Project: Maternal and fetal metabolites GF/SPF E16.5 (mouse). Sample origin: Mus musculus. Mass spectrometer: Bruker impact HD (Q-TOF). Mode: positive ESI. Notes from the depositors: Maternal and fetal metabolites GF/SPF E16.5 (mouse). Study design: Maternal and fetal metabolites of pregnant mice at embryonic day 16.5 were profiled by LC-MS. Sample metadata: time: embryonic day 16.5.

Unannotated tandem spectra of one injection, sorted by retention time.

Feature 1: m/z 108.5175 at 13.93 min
BEGIN PEAKS
mz[77.999]=33.7
mz[82.996]=6.8
mz[86.007]=12.7
mz[87.004]=100.0
mz[96.010]=36.7
mz[97.955]=5.0
mz[99.947]=17.4
END PEAKS

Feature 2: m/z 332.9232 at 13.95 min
BEGIN PEAKS
mz[136.063]=26.5
mz[180.891]=28.0
mz[190.875]=47.5
mz[202.893]=21.0
mz[214.887]=22.5
mz[218.861]=23.0
mz[245.891]=32.0
mz[254.889]=26.0
mz[263.904]=29.0
mz[274.901]=27.0
mz[281.913]=57.5
mz[290.896]=33.5
mz[292.923]=22.5
mz[293.904]=24.0
mz[307.911]=21.5
mz[308.901]=100.0
mz[309.910]=84.0
mz[314.016]=21.0
END PEAKS

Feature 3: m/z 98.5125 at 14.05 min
BEGIN PEAKS
mz[77.999]=8.7
mz[82.997]=6.8
mz[87.004]=100.0
mz[88.003]=4.3
mz[90.947]=9.8
mz[93.002]=4.2
mz[96.010]=42.4
END PEAKS

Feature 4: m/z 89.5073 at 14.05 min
BEGIN PEAKS
mz[78.000]=21.2
mz[82.997]=6.0
mz[87.005]=100.0
END PEAKS

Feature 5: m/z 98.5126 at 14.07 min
BEGIN PEAKS
mz[77.998]=18.4
mz[82.995]=7.4
mz[86.009]=5.0
mz[87.005]=100.0
mz[88.009]=6.7
mz[89.007]=9.1
mz[90.950]=4.3
mz[96.009]=33.5
END PEAKS

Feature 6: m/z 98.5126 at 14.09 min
BEGIN PEAKS
mz[78.000]=34.1
mz[82.997]=9.6
mz[86.006]=13.8
mz[87.005]=100.0
mz[88.005]=11.1
mz[89.963]=5.1
mz[90.948]=13.4
mz[95.031]=5.1
mz[96.010]=52.5
mz[97.011]=9.5
END PEAKS

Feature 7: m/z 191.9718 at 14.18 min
BEGIN PEAKS
mz[131.952]=9.3
mz[132.961]=44.8
mz[142.955]=10.0
mz[148.973]=10.4
mz[148.993]=6.3
mz[149.939]=21.3
mz[149.961]=9.7
mz[149.979]=8.1
mz[150.933]=14.7
mz[150.970]=26.5
mz[155.972]=7.9
mz[162.965]=6.8
mz[164.986]=17.2
mz[169.931]=7.5
mz[173.963]=25.1
mz[174.968]=9.3
mz[189.962]=7.0
mz[191.972]=100.0
END PEAKS

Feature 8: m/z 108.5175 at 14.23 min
BEGIN PEAKS
mz[77.955]=10.1
mz[78.000]=76.4
mz[82.993]=11.8
mz[86.006]=24.9
mz[86.054]=5.5
mz[87.005]=100.0
mz[96.009]=29.5
mz[97.000]=11.8
mz[99.950]=12.2
mz[101.021]=13.9
mz[106.965]=23.2
END PEAKS

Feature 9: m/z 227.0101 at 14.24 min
BEGIN PEAKS
mz[84.960]=36.5
mz[98.976]=63.9
mz[113.963]=36.1
mz[125.987]=27.4
mz[140.002]=100.0
mz[143.960]=19.1
mz[144.979]=13.0
mz[152.973]=14.8
mz[157.990]=71.3
mz[158.011]=33.5
mz[162.997]=13.0
mz[176.026]=27.8
mz[181.032]=15.6
mz[185.984]=92.2
mz[186.017]=20.4
mz[186.050]=18.3
mz[187.006]=21.7
mz[204.021]=21.7
END PEAKS

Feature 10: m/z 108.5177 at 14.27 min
BEGIN PEAKS
mz[77.001]=11.2
mz[77.999]=88.4
mz[87.005]=100.0
mz[96.010]=19.8
mz[97.953]=13.1
mz[98.013]=26.6
mz[104.999]=11.2
END PEAKS

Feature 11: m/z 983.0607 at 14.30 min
BEGIN PEAKS
mz[247.933]=6.9
mz[454.937]=6.0
mz[565.966]=10.8
mz[678.002]=5.4
mz[701.733]=5.2
mz[723.060]=4.2
mz[732.441]=5.9
mz[753.784]=5.4
mz[756.677]=4.6
mz[790.010]=7.2
mz[791.012]=6.9
mz[844.784]=4.9
mz[850.277]=4.7
mz[857.667]=4.2
mz[922.005]=100.0
mz[923.020]=26.5
mz[924.003]=9.8
mz[925.690]=4.7
END PEAKS

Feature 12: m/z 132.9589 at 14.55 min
BEGIN PEAKS
mz[78.985]=14.8
mz[85.944]=13.0
mz[86.097]=92.6
mz[90.949]=9.7
mz[100.946]=13.9
mz[106.027]=14.4
mz[113.962]=22.7
mz[116.073]=13.4
mz[130.999]=13.0
mz[132.959]=100.0
END PEAKS

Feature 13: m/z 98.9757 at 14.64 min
BEGIN PEAKS
mz[77.992]=5.5
mz[84.941]=5.2
mz[87.006]=13.0
mz[90.949]=6.7
mz[96.010]=12.6
mz[98.976]=100.0
END PEAKS

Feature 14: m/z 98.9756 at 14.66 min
BEGIN PEAKS
mz[77.998]=7.1
mz[87.003]=5.6
mz[88.004]=3.9
mz[98.976]=100.0
END PEAKS

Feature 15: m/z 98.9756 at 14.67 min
BEGIN PEAKS
mz[80.966]=8.0
mz[84.950]=3.4
mz[87.003]=12.8
mz[98.975]=100.0
END PEAKS

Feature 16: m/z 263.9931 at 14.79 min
BEGIN PEAKS
mz[120.983]=11.9
mz[132.967]=13.7
mz[138.131]=12.3
mz[139.988]=12.8
mz[142.947]=16.7
mz[155.975]=11.9
mz[158.978]=17.2
mz[159.997]=13.2
mz[175.055]=13.2
mz[175.977]=56.8
mz[193.988]=34.8
mz[199.009]=20.7
mz[203.974]=40.5
mz[204.985]=20.3
mz[205.040]=20.3
mz[221.984]=100.0
mz[222.975]=13.2
mz[223.999]=15.4
END PEAKS

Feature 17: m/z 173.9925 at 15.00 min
BEGIN PEAKS
mz[83.932]=6.4
mz[90.949]=36.0
mz[98.977]=19.1
mz[111.985]=31.9
mz[116.926]=6.2
mz[116.975]=9.5
mz[130.961]=12.1
mz[130.995]=8.4
mz[132.958]=100.0
mz[142.953]=48.4
mz[149.005]=16.5
mz[150.970]=59.3
mz[152.971]=6.1
mz[155.975]=66.6
mz[158.940]=8.4
mz[167.971]=8.3
mz[168.975]=9.4
mz[171.976]=7.0
END PEAKS

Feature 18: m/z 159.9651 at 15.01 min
BEGIN PEAKS
mz[95.087]=4.8
mz[97.969]=13.3
mz[98.951]=7.6
mz[98.976]=100.0
mz[99.977]=4.1
mz[101.006]=5.3
mz[102.968]=4.1
mz[104.942]=4.1
mz[113.966]=4.3
mz[116.987]=31.5
mz[117.066]=4.4
mz[118.944]=4.6
mz[131.973]=5.3
mz[132.955]=7.1
mz[134.997]=14.5
mz[145.010]=4.3
mz[152.985]=4.3
mz[157.975]=4.9
END PEAKS

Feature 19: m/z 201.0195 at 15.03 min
BEGIN PEAKS
mz[98.975]=100.0
mz[116.986]=49.8
mz[118.946]=9.0
mz[126.965]=5.8
mz[134.964]=5.2
mz[134.996]=13.4
mz[140.003]=11.6
mz[140.957]=5.8
mz[142.949]=5.6
mz[152.970]=6.3
mz[157.972]=21.5
mz[158.995]=11.4
mz[159.966]=9.3
mz[174.982]=5.8
mz[175.988]=8.3
mz[176.027]=7.8
mz[177.977]=5.9
mz[198.971]=8.8
END PEAKS
